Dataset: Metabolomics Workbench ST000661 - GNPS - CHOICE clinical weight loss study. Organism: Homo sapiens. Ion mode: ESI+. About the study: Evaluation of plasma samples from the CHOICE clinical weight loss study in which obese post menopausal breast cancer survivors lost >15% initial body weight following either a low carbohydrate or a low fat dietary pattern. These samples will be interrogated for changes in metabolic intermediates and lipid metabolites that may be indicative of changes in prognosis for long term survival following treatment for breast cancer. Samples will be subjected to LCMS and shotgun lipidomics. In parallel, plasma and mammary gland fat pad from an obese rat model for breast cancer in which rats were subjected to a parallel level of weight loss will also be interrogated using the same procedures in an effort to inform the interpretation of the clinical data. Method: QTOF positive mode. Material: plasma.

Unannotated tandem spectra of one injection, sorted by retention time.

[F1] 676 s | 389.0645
**> 50 %** 195.036
**15–50 %** 116.969 371.056
**≤ 15 %** 389.064 134.980 152.989

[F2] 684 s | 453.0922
**> 50 %** 259.065
**15–50 %** 453.093 217.019

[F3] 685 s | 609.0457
**> 50 %** 393.038
**15–50 %** 217.017 609.052
**≤ 15 %** 548.953

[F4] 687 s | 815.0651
**> 50 %** 603.030 621.040 797.061 815.073
**15–50 %** 427.016
**≤ 15 %** 324.908 445.019

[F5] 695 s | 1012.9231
**> 50 %** 1012.923
**15–50 %** 993.880
**≤ 15 %** 819.043 691.655 713.639 603.533 993.932 715.655 575.503 393.039 627.530 713.670 269.228 711.625 927.822 287.240 739.674 1009.702

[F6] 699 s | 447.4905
**> 50 %** 343.017 195.034 431.082 253.085
**15–50 %** 149.026 147.061 342.027 116.971 253.138 149.065 238.999 233.005
**≤ 15 %** 195.047 111.120 165.087 97.110 253.172 73.048

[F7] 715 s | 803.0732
**> 50 %** 393.035
**15–50 %** 609.044 803.070
**≤ 15 %** 217.019

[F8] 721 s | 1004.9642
**> 50 %** 1004.958
**15–50 %** 705.675
**≤ 15 %** 703.660 605.549 731.692 577.519 717.678 944.802 591.539 733.711 926.795 759.730 619.567 549.488 810.602 633.588 987.930 677.652

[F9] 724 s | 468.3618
**> 50 %** 468.362
**15–50 %** 425.337 202.061
**≤ 15 %** 427.011 385.976 191.077 232.985

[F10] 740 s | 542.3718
**> 50 %** 507.333 542.370
**15–50 %** 225.007 235.026

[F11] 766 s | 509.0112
**> 50 %** 448.995
**15–50 %** 509.013
**≤ 15 %** 450.982 348.875 272.976 362.887 406.944 262.976 344.984

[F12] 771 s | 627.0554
**> 50 %** 239.000 433.027 609.047
**15–50 %** 393.036 627.052 217.018
**≤ 15 %** 450.978 540.889 348.876

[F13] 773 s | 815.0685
**> 50 %** 603.030 621.042 797.060 427.013
**15–50 %** 815.072
**≤ 15 %** 324.907 445.025

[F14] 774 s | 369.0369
**> 50 %** 369.038 326.992
**15–50 %** 195.035 193.022 116.969 308.994 266.934 156.996
**≤ 15 %** 195.049 128.970 193.029

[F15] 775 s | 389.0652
**> 50 %** 195.037
**15–50 %** 116.969 371.055
**≤ 15 %** 389.065 134.979

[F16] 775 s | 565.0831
**> 50 %** 371.054
**15–50 %** 195.036
**≤ 15 %** 329.007 565.084 310.997 116.969 268.949

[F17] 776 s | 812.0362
**> 50 %** 618.005
**15–50 %** 812.039 441.987
**≤ 15 %** 575.960 515.898

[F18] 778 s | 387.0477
**> 50 %** 195.036
**15–50 %** 369.036 116.969 193.019
**≤ 15 %** 387.050 157.002 134.979 128.965 132.963

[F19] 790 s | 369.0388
**> 50 %** 369.038
**15–50 %** 326.994 195.035 116.970
**≤ 15 %** 128.969 156.998

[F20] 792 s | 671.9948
**> 50 %** 441.988 618.007
**15–50 %** 636.016 671.991 477.965
**≤ 15 %** 339.884 195.037

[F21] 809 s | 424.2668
**> 50 %** 195.036
**15–50 %** 232.977
**≤ 15 %** 116.970

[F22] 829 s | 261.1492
**> 50 %** 98.976
**15–50 %** 201.065 141.006 99.980 160.037
**≤ 15 %** 140.001 160.002 158.997 140.963 159.031 201.046 242.952 200.020
